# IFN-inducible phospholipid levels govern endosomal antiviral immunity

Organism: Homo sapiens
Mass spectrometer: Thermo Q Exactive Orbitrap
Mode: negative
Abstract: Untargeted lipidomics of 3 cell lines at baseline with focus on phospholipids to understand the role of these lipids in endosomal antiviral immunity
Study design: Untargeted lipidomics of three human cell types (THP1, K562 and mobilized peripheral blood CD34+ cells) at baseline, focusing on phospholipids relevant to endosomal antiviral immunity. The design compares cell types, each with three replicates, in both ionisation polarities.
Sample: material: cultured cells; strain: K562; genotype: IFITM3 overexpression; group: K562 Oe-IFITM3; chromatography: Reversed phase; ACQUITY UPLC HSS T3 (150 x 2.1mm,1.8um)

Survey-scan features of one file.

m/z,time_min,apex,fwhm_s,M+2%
487.288,8.32,4.6e3,4,-
439.937,8.32,4.0e3,4,-
1380.995,8.32,3.9e3,3,-
176.930,8.33,5.0e3,17,-
283.249,8.33,4.2e3,15,-
371.950,8.33,3.9e3,10,-
687.340,8.34,6.4e3,23,-
233.868,8.34,6.1e3,16,-
371.157,8.34,6.0e3,55,-
436.285,8.34,5.7e3,4,-
255.161,8.34,4.6e3,21,-
325.276,8.34,4.5e3,7,-
416.024,8.34,4.4e3,11,-
1165.991,8.35,6.0e3,54,-
407.917,8.35,4.7e3,12,-
394.177,8.35,4.5e3,3,-
172.142,8.37,4.5e3,17,-
268.069,8.37,4.2e3,12,-
411.167,8.37,4.0e3,4,-
445.356,8.37,4.0e3,9,-
303.962,8.37,3.9e3,8,-
666.362,8.38,1.8e4,21,-
408.192,8.38,4.7e3,10,-
438.940,8.38,4.1e3,38,-
332.677,8.39,1.5e4,22,-
155.874,8.39,9.5e3,179,-
150.889,8.39,4.8e3,40,-
325.313,8.39,4.6e3,12,-
271.086,8.39,4.4e3,5,-
1281.003,8.39,4.3e3,22,-
157.011,8.39,3.9e3,20,-
473.308,8.40,2.0e4,4,-
355.287,8.40,9.8e3,4,-
325.169,8.40,6.5e3,10,-
209.119,8.40,5.8e3,46,-
353.202,8.40,5.4e3,42,-
439.127,8.40,4.5e3,5,-
466.304,8.40,3.9e3,9,-
341.144,8.41,9.0e3,8,-
323.222,8.41,4.8e3,14,-
167.071,8.41,4.5e3,26,-
236.097,8.41,4.4e3,6,-
196.025,8.41,4.2e3,4,-
425.183,8.42,4.4e3,10,-
461.159,8.42,4.3e3,8,-
422.081,8.42,4.2e3,12,-
198.942,8.42,4.1e3,10,-
221.082,8.42,4.1e3,10,-
256.201,8.42,4.1e3,19,-
627.414,8.43,8.2e3,9,-
405.224,8.43,8.1e3,8,-
667.359,8.43,5.6e3,16,-
238.949,8.43,4.2e3,12,-
380.161,8.43,4.1e3,11,-
341.307,8.43,3.9e3,4,-
215.005,8.43,3.9e3,6,-
225.125,8.43,3.8e3,7,-
301.218,8.44,5.7e3,6,-
236.931,8.44,4.0e3,5,-
232.870,8.44,3.8e3,6,-
699.500,8.45,6.6e3,50,-
1380.995,8.45,4.4e3,9,-
210.849,8.45,4.3e3,8,-
784.517,8.45,3.8e3,6,-
344.980,8.46,5.0e3,38,-
265.218,8.46,4.9e3,56,-
465.129,8.46,4.6e3,19,-
510.151,8.46,3.9e3,8,-
860.699,8.46,3.8e3,10,-
564.346,8.47,1.1e4,3,-
404.269,8.48,4.9e3,3,-
834.531,8.48,4.7e3,5,-
301.240,8.48,4.4e3,8,-
437.109,8.48,4.3e3,19,-
527.291,8.48,3.8e3,4,-
655.424,8.49,6.9e3,3,-
210.932,8.49,5.8e3,143,-
266.863,8.49,4.1e3,24,-
356.937,8.49,3.9e3,6,-
613.398,8.49,3.8e3,6,-
306.136,8.50,5.5e3,3,-
656.193,8.50,4.8e3,7,-
242.185,8.50,4.6e3,21,-
181.087,8.50,4.6e3,6,-
723.500,8.50,4.5e3,5,-
507.375,8.50,4.3e3,7,-
695.315,8.51,2.1e4,3,-
681.299,8.51,1.7e4,3,-
471.335,8.51,1.6e4,11,-
203.930,8.51,1.2e4,147,-
179.860,8.51,4.5e3,9,-
517.315,8.51,4.4e3,4,-
403.197,8.51,4.3e3,13,-
155.082,8.51,4.1e3,5,-
207.139,8.51,4.0e3,3,-
307.079,8.51,3.8e3,4,-
420.323,8.53,4.5e3,6,-
255.089,8.53,4.9e3,11,-
325.169,8.53,4.8e3,11,-
475.201,8.53,4.0e3,12,-
802.564,8.54,5.0e3,18,-
339.328,8.54,4.5e3,19,-
309.281,8.56,4.5e3,9,-
235.845,8.57,4.6e3,11,-
445.356,8.57,3.9e3,7,-
288.949,8.58,7.1e3,148,-
204.114,8.58,6.0e3,6,-
269.152,8.58,4.6e3,18,-
158.082,8.58,4.4e3,22,-
303.962,8.58,4.1e3,10,-
162.067,8.58,4.0e3,5,-
472.338,8.58,3.9e3,9,-
327.255,8.58,3.9e3,3,-
325.169,8.59,6.7e3,8,-
774.568,8.59,5.5e3,17,-
474.173,8.59,5.3e3,26,-
216.013,8.59,3.9e3,22,-
469.268,8.60,1.4e4,138,-
299.160,8.60,4.8e3,13,-
283.139,8.60,4.5e3,16,-
814.561,8.60,3.8e3,19,-
405.270,8.61,1.6e4,4,-
449.329,8.61,8.6e3,5,-
774.532,8.61,5.8e3,64,-
211.064,8.62,6.0e3,54,-
391.023,8.62,5.3e3,28,-
205.928,8.62,5.3e3,31,-
692.454,8.62,4.8e3,4,-
193.087,8.62,4.4e3,4,-
568.365,8.63,2.1e4,4,-
582.380,8.63,1.7e4,4,-
708.449,8.63,1.2e4,4,-
253.145,8.63,6.0e3,5,-
367.360,8.63,5.1e3,61,-
174.829,8.63,5.1e3,29,-
178.966,8.63,4.8e3,7,-
223.020,8.63,4.6e3,4,-
284.992,8.63,4.4e3,23,-
407.917,8.63,4.1e3,11,-
174.887,8.63,3.9e3,8,-
761.520,8.64,9.8e3,123,-
157.872,8.64,5.1e3,81,-
158.090,8.64,4.5e3,8,-
465.104,8.64,4.5e3,13,-
694.433,8.65,1.0e4,9,-
365.142,8.65,6.1e3,53,-
283.249,8.65,4.9e3,6,-
339.184,8.66,9.6e3,23,-
517.316,8.66,6.9e3,4,-
311.136,8.66,6.0e3,46,-
195.139,8.66,5.2e3,65,-
325.313,8.66,4.9e3,10,-
191.056,8.66,4.3e3,8,-
271.193,8.66,4.1e3,4,-
269.862,8.66,4.1e3,9,-
301.219,8.67,2.1e4,8,-
679.374,8.67,9.2e3,20,-
504.278,8.67,6.4e3,8,-
811.535,8.67,5.6e3,37,-
295.139,8.67,4.8e3,15,-
309.281,8.67,4.7e3,19,-
296.261,8.67,4.5e3,6,-
641.430,8.68,1.1e4,6,-
232.925,8.68,4.7e3,31,-
203.991,8.68,4.0e3,10,-
461.100,8.69,5.5e3,20,-
723.500,8.69,5.3e3,12,-
214.145,8.69,4.9e3,8,-
161.936,8.69,4.4e3,7,-
209.155,8.69,4.0e3,4,-
235.135,8.70,6.9e3,34,-
313.240,8.70,4.8e3,11,-
325.168,8.70,4.6e3,10,-
613.398,8.70,4.5e3,7,-
171.027,8.70,4.0e3,5,-
834.532,8.72,5.0e3,6,-
153.066,8.72,4.5e3,10,-
262.977,8.73,6.4e3,79,-
394.290,8.73,5.5e3,21,-
358.996,8.73,5.1e3,24,-
209.119,8.73,5.1e3,19,-
452.956,8.73,4.0e3,5,-
1380.997,8.74,4.1e3,13,-
786.533,8.75,2.8e4,181,-
266.152,8.75,5.1e3,7,-
470.270,8.75,4.8e3,21,-
475.202,8.75,4.4e3,5,-
218.007,8.76,4.4e3,10,-
494.214,8.77,4.9e3,38,-
268.069,8.79,5.9e3,22,-
205.928,8.79,5.6e3,21,-
701.418,8.79,5.5e3,17,-
553.255,8.79,5.0e3,8,-
160.979,8.79,4.2e3,14,-
257.213,8.79,3.9e3,7,-
237.187,8.79,3.8e3,12,-
305.250,8.80,2.3e4,5,-
192.103,8.80,5.6e3,57,-
295.265,8.80,4.7e3,21,-
551.196,8.80,4.5e3,10,-
